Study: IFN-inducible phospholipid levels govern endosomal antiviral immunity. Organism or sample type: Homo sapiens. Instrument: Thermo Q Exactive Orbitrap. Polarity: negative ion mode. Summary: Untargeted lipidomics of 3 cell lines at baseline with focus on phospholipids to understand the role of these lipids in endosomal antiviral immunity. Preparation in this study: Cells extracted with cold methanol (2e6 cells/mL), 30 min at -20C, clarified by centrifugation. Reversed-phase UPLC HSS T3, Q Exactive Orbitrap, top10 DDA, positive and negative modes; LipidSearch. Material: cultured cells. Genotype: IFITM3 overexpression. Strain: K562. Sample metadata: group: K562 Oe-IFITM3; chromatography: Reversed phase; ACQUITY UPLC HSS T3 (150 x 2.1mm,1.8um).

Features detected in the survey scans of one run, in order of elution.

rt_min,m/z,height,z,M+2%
13.90,214.190,8.9e3,-,-
13.90,927.683,8.6e3,-,-
13.90,789.588,7.7e3,-,-
13.92,420.324,8.1e3,-,-
13.95,584.529,2.0e4,-,-
13.95,601.519,1.8e4,-,-
13.95,954.623,9.2e3,-,-
13.95,179.071,8.9e3,-,-
13.97,711.629,1.9e4,-,-
13.97,1001.811,1.1e4,-,-
14.02,694.639,1.5e4,-,-
14.02,409.246,1.3e4,-,-
14.02,849.598,7.3e3,-,-
14.04,669.571,1.9e4,1,-
14.04,875.702,1.2e4,-,-
14.04,196.994,9.9e3,-,-
14.04,325.166,7.8e3,-,-
14.04,257.926,6.9e3,-,-
14.06,872.567,1.1e4,-,-
14.06,387.116,1.0e4,-,-
14.08,248.961,1.0e4,-,-
14.08,197.963,1.0e4,-,-
14.08,807.591,9.1e3,-,-
14.08,420.325,9.1e3,-,-
14.08,208.940,8.7e3,-,-
14.11,743.547,3.4e4,-,-
14.11,451.454,1.7e4,-,-
14.11,779.566,9.9e3,-,-
14.11,584.357,9.0e3,-,-
14.13,886.582,1.7e4,-,-
14.13,784.517,8.9e3,-,-
14.13,1014.682,8.8e3,-,-
14.15,821.569,3.3e4,-,-
14.15,723.629,2.1e4,-,-
14.15,706.639,2.1e4,-,-
14.15,1205.966,1.7e4,-,-
14.15,709.613,1.4e4,-,-
14.15,809.632,1.1e4,-,-
14.15,847.629,9.6e3,-,-
14.15,299.160,8.2e3,-,-
14.15,161.885,7.9e3,-,-
14.15,385.141,7.2e3,-,-
14.18,759.620,2.6e4,-,-
14.18,379.270,2.3e4,-,-
14.18,900.597,1.2e4,-,-
14.18,295.139,1.1e4,-,-
14.18,197.155,8.3e3,-,-
14.20,327.113,3.6e4,-,-
14.20,595.545,2.6e4,-,-
14.20,425.183,1.5e4,-,-
14.20,495.141,1.4e4,-,-
14.20,887.588,9.4e3,-,-
14.20,371.157,9.1e3,-,-
14.20,797.405,8.9e3,-,-
14.20,867.594,8.1e3,-,-
14.20,158.939,7.9e3,-,-
14.22,1105.972,1.8e4,-,-
14.22,822.575,1.5e4,-,-
14.22,1305.958,1.2e4,-,-
14.22,870.707,1.2e4,-,-
14.22,437.109,9.7e3,-,-
14.25,880.612,2.2e4,1,-
14.25,937.708,2.1e4,-,-
14.25,404.106,9.9e3,-,-
14.25,347.955,8.1e3,-,-
14.27,685.614,1.9e4,-,-
14.27,668.623,1.7e4,-,-
14.27,211.063,1.2e4,-,-
14.27,757.409,1.1e4,-,-
14.27,324.156,1.1e4,-,-
14.27,1005.978,9.3e3,-,-
14.27,761.386,8.8e3,-,-
14.29,365.142,3.3e4,-,-
14.29,843.656,3.1e4,-,-
14.29,492.167,1.2e4,-,-
14.29,826.637,1.2e4,-,-
14.29,472.242,8.8e3,-,-
14.29,151.040,8.6e3,-,-
14.29,244.966,7.4e3,-,-
14.32,891.683,2.2e4,-,-
14.32,768.559,1.1e4,-,-
14.32,311.189,7.3e3,-,-
14.34,750.547,3.6e4,1,-
14.34,776.561,2.9e4,1,-
14.34,397.149,1.7e4,-,-
14.34,230.987,1.1e4,-,-
14.34,519.393,9.4e3,-,-
14.34,955.627,8.1e3,-,-
14.36,878.670,3.0e4,-,-
14.36,937.635,1.2e4,1,-
14.36,244.986,1.1e4,-,-
14.36,423.163,1.1e4,-,-
14.36,697.388,8.9e3,-,-
14.36,250.146,7.9e3,-,-
14.39,341.129,3.1e4,-,-
14.39,298.944,2.4e4,-,-
14.39,268.069,1.6e4,-,-
14.39,481.126,1.6e4,-,-
14.39,938.706,1.3e4,-,-
14.39,935.731,1.2e4,-,-
14.39,299.160,1.1e4,-,-
14.39,473.308,1.0e4,-,-
14.39,183.005,9.5e3,-,-
14.39,559.310,9.2e3,-,-
14.39,431.199,9.2e3,-,-
14.39,717.574,7.6e3,-,-
14.41,1014.681,1.0e4,-,-
14.41,179.071,9.8e3,-,-
14.41,993.697,9.7e3,-,-
14.41,225.927,7.9e3,-,-
14.41,208.940,7.3e3,-,-
14.43,578.216,1.1e4,-,-
14.43,509.156,1.0e4,-,-
14.43,451.311,1.0e4,-,-
14.43,527.292,8.7e3,-,-
14.46,231.944,2.5e4,-,-
14.46,475.324,1.4e4,-,-
14.46,332.272,8.6e3,-,-
14.46,940.636,7.7e3,-,-
14.48,694.639,2.4e4,1,-
14.48,670.594,1.1e4,-,-
14.48,951.649,9.1e3,-,-
14.48,867.595,8.3e3,-,-
14.50,723.582,1.9e4,-,-
14.50,187.010,7.2e3,-,-
14.52,936.705,2.6e4,-,-
14.52,213.016,1.3e4,-,-
14.52,287.996,7.0e3,-,-
14.52,784.517,6.8e3,-,-
14.55,380.161,2.1e4,-,-
14.55,627.535,1.8e4,-,-
14.55,237.951,1.3e4,-,-
14.55,161.885,7.4e3,-,-
14.55,419.241,6.8e3,-,-
14.57,1465.974,1.0e4,-,-
14.57,204.925,1.0e4,-,-
14.57,347.955,8.8e3,-,-
14.59,408.192,2.4e4,-,-
14.59,729.639,1.2e4,-,-
14.59,426.138,1.0e4,-,-
14.59,404.106,1.0e4,-,-
14.59,240.926,8.8e3,-,-
14.59,712.649,8.3e3,-,-
14.63,1014.680,8.1e3,-,-
14.63,422.208,7.3e3,-,-
14.67,700.532,3.1e4,1,-
14.67,800.622,2.3e4,1,-
14.67,607.366,1.0e4,-,-
14.67,370.952,8.6e3,-,-
14.67,417.184,8.2e3,-,-
14.67,173.082,8.1e3,-,-
14.69,915.694,1.4e4,-,-
14.69,455.252,1.0e4,-,-
14.69,1379.995,9.9e3,-,-
14.72,174.829,1.5e4,-,-
14.72,727.551,1.1e4,-,-
14.72,342.201,1.1e4,-,-
14.72,529.149,7.8e3,-,-
14.74,215.052,1.7e4,-,-
14.74,311.224,6.4e3,-,-
14.76,475.177,2.6e4,-,-
14.76,849.669,2.1e4,1,-
14.76,361.971,1.3e4,-,-
14.76,1002.812,1.1e4,-,-
14.76,520.354,9.3e3,-,-
14.78,877.689,2.5e4,-,-
14.78,737.597,1.5e4,-,-
14.78,958.688,1.1e4,-,-
14.78,230.987,1.1e4,-,-
14.78,433.257,1.0e4,-,-
14.78,938.636,1.0e4,-,-
14.78,373.012,9.4e3,-,-
14.78,993.699,9.3e3,-,-
14.78,254.222,8.3e3,-,-
14.78,180.989,8.1e3,-,-
14.81,955.715,1.6e4,1,-
14.81,996.671,1.1e4,1,-
14.81,454.107,9.9e3,-,-
14.81,944.671,9.5e3,-,-
14.81,187.134,8.2e3,-,-
14.81,717.575,7.6e3,-,-
14.81,759.502,7.3e3,-,-
14.83,927.684,2.7e4,-,-
14.83,726.548,2.2e4,-,-
14.83,279.968,1.1e4,-,-
14.83,851.666,1.0e4,-,-
14.83,244.986,1.0e4,-,-
14.83,1009.685,9.5e3,-,-
14.83,279.165,9.3e3,-,-
14.83,353.202,8.9e3,-,-
14.85,461.162,2.4e4,-,-
14.85,934.733,1.7e4,-,-
14.85,193.840,9.1e3,-,-
14.85,556.226,7.2e3,-,-
14.87,1265.986,1.3e4,-,-
14.87,162.939,1.2e4,-,-
14.87,515.392,8.5e3,-,-
14.87,961.663,8.2e3,-,-
14.87,746.491,7.4e3,-,-
14.87,238.871,7.3e3,-,-
